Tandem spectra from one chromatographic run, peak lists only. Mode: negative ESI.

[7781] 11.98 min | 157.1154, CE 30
{[59.0127,999]}

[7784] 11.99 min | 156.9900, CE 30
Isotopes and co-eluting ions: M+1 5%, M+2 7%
{[59.0127,999]}

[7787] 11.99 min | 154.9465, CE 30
{[59.0128,999] [154.9465,170]}

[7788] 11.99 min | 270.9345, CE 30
{[154.9465,999] [172.9572,954] [252.8699,82]}

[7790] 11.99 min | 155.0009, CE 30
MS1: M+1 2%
{[58.9834,21] [59.0127,999]}

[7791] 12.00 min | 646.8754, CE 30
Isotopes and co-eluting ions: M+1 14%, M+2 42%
{[59.0127,442] [156.9900,999] [352.8611,28] [370.8395,40]}

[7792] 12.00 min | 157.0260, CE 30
{[58.9834,23] [59.0127,999]}

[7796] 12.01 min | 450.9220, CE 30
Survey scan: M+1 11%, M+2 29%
{[59.0127,999] [156.9899,992]}

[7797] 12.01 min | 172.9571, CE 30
{[154.9465,999] [172.9571,141]}

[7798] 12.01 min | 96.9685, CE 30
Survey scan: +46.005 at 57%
{[78.9580,999] [96.9686,256]}

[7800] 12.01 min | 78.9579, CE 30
{[78.9126,13] [78.9580,999] [79.0022,9]}

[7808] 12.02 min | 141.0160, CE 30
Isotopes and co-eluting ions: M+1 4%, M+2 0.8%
{[52.5223,47] [53.6162,40] [56.9110,44] [59.0128,999] [74.5619,46] [82.0961,48] [83.7668,42] [87.1598,45] [90.2918,46] [91.8256,46]}

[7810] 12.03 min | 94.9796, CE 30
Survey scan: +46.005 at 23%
{[76.9690,999] [94.9796,347]}

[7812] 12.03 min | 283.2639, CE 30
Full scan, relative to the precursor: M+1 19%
{[282.9520,5] [283.2639,999]}

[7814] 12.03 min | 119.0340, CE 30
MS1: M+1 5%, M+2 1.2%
{[50.0163,696] [66.9474,852] [94.0289,999] [114.0057,960]}

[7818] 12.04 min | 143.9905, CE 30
{[53.0378,64] [61.9873,999] [74.0683,54] [102.0736,55] [114.1389,60]}

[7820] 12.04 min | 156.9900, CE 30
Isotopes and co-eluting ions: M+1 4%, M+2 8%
{[58.9834,22] [59.0127,999]}

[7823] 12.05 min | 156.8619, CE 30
{[59.0127,999]}

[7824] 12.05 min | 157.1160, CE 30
{[59.0127,999]}

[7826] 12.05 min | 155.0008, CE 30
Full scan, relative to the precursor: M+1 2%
{[59.0128,999]}

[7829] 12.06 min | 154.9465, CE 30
{[59.0127,999] [154.9465,184]}

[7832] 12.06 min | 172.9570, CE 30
{[154.9465,999] [172.9571,142]}

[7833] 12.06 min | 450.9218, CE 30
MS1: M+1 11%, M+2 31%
{[59.0127,972] [156.9899,999] [172.9570,71] [194.9392,150] [254.9062,280] [274.9068,32] [292.8618,67] [310.8731,42] [352.8286,25] [370.8391,22] [390.8388,29]}

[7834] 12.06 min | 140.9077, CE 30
{[50.1442,27] [50.5360,28] [57.9181,29] [59.0127,999] [61.0808,26] [64.1865,34] [121.2037,35] [121.7044,34] [131.5101,34]}

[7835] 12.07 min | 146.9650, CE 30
{[53.1757,25] [61.9872,999] [62.0657,21] [64.7038,25] [93.5777,26]}

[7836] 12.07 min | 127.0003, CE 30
{[51.9815,142] [59.0128,999]}

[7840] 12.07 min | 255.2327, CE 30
{[59.0127,397] [154.9465,121] [156.9900,39] [172.9572,130] [176.9284,9] [194.9393,22] [255.2327,999]}

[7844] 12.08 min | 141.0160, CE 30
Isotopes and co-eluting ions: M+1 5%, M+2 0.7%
{[57.1982,42] [58.6253,45] [59.0127,999] [63.6318,40] [73.4198,46] [93.1541,43] [109.0100,50] [118.5284,48] [128.5185,40] [139.0941,51]}

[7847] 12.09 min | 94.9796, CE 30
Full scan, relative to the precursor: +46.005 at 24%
{[76.9689,999] [94.9795,373]}

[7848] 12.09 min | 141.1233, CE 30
{[53.0218,35] [59.0127,999] [82.0693,38] [94.1182,36] [101.0495,37]}

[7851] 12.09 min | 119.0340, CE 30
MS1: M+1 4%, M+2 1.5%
{[62.9613,935] [81.1086,971] [89.8998,987] [104.0970,831] [106.9821,999]}

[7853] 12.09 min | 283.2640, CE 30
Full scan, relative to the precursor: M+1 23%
{[59.0127,26] [78.9579,44] [141.0161,6] [200.9541,106] [201.0249,17] [283.2641,999]}

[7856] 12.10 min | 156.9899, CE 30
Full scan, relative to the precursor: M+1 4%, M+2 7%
{[58.9831,26] [59.0127,999]}

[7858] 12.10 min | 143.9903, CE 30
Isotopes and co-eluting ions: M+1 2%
{[61.9873,999] [103.0838,54] [103.9200,63]}

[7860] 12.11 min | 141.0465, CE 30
{[59.0128,999] [85.1017,33] [87.8691,42] [101.9637,34] [121.1203,35]}

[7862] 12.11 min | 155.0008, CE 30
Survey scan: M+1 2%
{[59.0127,999]}

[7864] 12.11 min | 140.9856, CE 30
{[52.9047,24] [59.0127,999] [64.0731,25] [77.0871,29] [124.0806,26] [133.8478,27]}

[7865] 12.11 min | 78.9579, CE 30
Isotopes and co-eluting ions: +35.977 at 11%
{[78.9126,8] [78.9178,5] [78.9580,999]}

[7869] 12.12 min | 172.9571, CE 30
{[154.9466,999] [172.9572,140]}

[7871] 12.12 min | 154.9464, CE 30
{[59.0127,999] [154.9465,153]}

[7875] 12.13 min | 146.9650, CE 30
{[50.7622,24] [51.2811,25] [54.1622,25] [60.7747,25] [61.4357,29] [61.9873,999] [63.6247,27] [73.3798,24] [85.8682,26] [100.4804,28] [111.5468,24] [119.9734,25]}

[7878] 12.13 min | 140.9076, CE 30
{[59.0127,999] [62.8311,37] [64.8074,27] [68.5064,30] [90.5960,28] [91.5409,26] [93.5876,28] [95.6975,36] [134.0839,32] [138.1437,30]}

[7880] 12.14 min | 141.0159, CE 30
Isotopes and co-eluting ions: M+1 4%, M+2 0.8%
{[51.9352,53] [59.0127,999] [61.9599,51] [85.8884,62] [103.0697,49] [120.0988,56] [136.9152,59]}

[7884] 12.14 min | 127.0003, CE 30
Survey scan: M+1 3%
{[56.9166,88] [59.0127,999] [91.9884,99] [107.0514,111] [111.9593,98] [125.1621,99]}

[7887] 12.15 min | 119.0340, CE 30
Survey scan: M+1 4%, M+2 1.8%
{[59.0128,999] [74.9525,485] [95.0740,542]}

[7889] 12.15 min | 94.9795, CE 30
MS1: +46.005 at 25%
{[76.9689,999] [94.9796,368]}

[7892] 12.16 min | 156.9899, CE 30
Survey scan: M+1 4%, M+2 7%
{[58.9834,21] [59.0127,999]}

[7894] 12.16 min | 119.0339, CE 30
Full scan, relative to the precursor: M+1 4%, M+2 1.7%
{[53.1592,902] [56.7298,803] [64.7716,765] [76.1537,879] [98.2658,913] [107.2857,999]}

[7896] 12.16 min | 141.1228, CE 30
{[55.4663,40] [58.7963,29] [59.0127,999] [65.4144,36] [75.1453,36] [89.6558,34] [109.9053,40] [113.1664,35] [121.1194,39] [135.7586,33]}

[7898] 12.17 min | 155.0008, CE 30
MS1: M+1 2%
{[59.0127,999]}

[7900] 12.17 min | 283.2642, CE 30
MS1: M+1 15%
{[59.0127,71] [78.9580,144] [141.0160,8] [200.9541,338] [201.0249,25] [283.2641,999]}

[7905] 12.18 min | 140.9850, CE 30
{[59.0127,999] [88.8806,36] [102.0167,29] [117.9975,31] [118.0105,32] [129.9303,29]}

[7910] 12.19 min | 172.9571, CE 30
{[154.9465,999] [172.9572,138]}

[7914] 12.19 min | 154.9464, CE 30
{[59.0127,999] [154.9465,155]}

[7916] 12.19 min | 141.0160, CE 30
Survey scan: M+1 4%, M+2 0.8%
{[50.6481,41] [51.0379,39] [58.1539,37] [59.0127,999] [66.5642,40] [67.7360,39] [110.2051,49] [132.8757,51] [135.2265,44]}

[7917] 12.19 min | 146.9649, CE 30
{[50.0103,21] [61.9872,999] [103.1226,22] [146.9648,23]}

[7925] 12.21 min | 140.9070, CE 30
{[52.3658,34] [54.0531,30] [54.7176,33] [58.3183,42] [59.0127,999] [64.8564,39] [65.3908,36] [74.2840,36] [90.3838,38]}

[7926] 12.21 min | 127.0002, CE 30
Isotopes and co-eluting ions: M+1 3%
{[59.0128,999] [68.0871,109] [105.0588,103] [111.0987,101]}

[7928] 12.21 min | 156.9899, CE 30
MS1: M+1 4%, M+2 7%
{[58.9835,29] [59.0128,999]}

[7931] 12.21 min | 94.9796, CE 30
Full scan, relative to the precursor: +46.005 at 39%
{[76.9253,21] [76.9690,999] [94.9796,329]}

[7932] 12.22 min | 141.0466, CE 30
{[59.0127,999] [59.9366,38] [70.0137,37] [103.9758,47]}

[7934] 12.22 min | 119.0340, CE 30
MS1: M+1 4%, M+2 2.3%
{[54.3995,968] [62.2241,901] [71.9853,892] [96.5125,901] [98.7706,999]}

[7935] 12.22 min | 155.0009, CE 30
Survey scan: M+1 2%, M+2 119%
{[59.0127,999]}

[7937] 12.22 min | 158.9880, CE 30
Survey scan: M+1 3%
{[59.0127,999] [61.0169,59]}

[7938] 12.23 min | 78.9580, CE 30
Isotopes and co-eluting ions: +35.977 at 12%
{[78.9126,6] [78.9178,5] [78.9580,999]}

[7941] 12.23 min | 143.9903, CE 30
{[61.9873,999] [63.3491,62] [66.6318,76] [71.5686,62] [86.2391,84] [124.5068,75]}

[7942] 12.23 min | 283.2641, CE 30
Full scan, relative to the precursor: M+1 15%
{[59.0127,41] [78.9580,78] [200.9542,185] [201.0250,21] [283.2642,999]}

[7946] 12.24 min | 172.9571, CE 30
{[154.9465,999] [172.9572,136]}

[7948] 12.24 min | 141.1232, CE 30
{[56.1732,45] [59.0127,999] [60.0162,41] [61.0545,43] [71.3883,44] [76.5417,47] [135.2875,46]}

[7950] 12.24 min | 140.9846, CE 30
{[59.0127,999] [69.9364,40] [79.9504,44] [83.0166,37] [84.0990,51] [121.1173,53]}

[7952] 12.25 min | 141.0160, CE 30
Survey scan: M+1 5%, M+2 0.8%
{[59.0127,999] [60.9401,49] [95.0015,55] [105.0712,70]}

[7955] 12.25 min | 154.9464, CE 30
{[59.0127,999] [154.9465,135]}

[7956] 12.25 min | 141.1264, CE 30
{[59.0127,999] [68.9023,35] [94.9803,36] [111.9248,34] [121.1134,47] [124.8582,49]}

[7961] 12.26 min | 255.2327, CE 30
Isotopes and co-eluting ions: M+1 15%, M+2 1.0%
{[59.0127,22] [154.9465,187] [172.9572,188] [176.9287,17] [194.9392,28] [255.2327,999]}

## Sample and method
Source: Mus musculus
MS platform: Thermo Q Exactive HF-X Orbitrap
Study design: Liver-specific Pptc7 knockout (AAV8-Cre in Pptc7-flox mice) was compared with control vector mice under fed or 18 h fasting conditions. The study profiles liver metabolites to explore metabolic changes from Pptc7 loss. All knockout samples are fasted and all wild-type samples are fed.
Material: Liver
Treatment: fed (control)
Genotype: wild type
Extract: acetonitrile/methanol/water 4/4/2
Method: HILIC negative mode
Project: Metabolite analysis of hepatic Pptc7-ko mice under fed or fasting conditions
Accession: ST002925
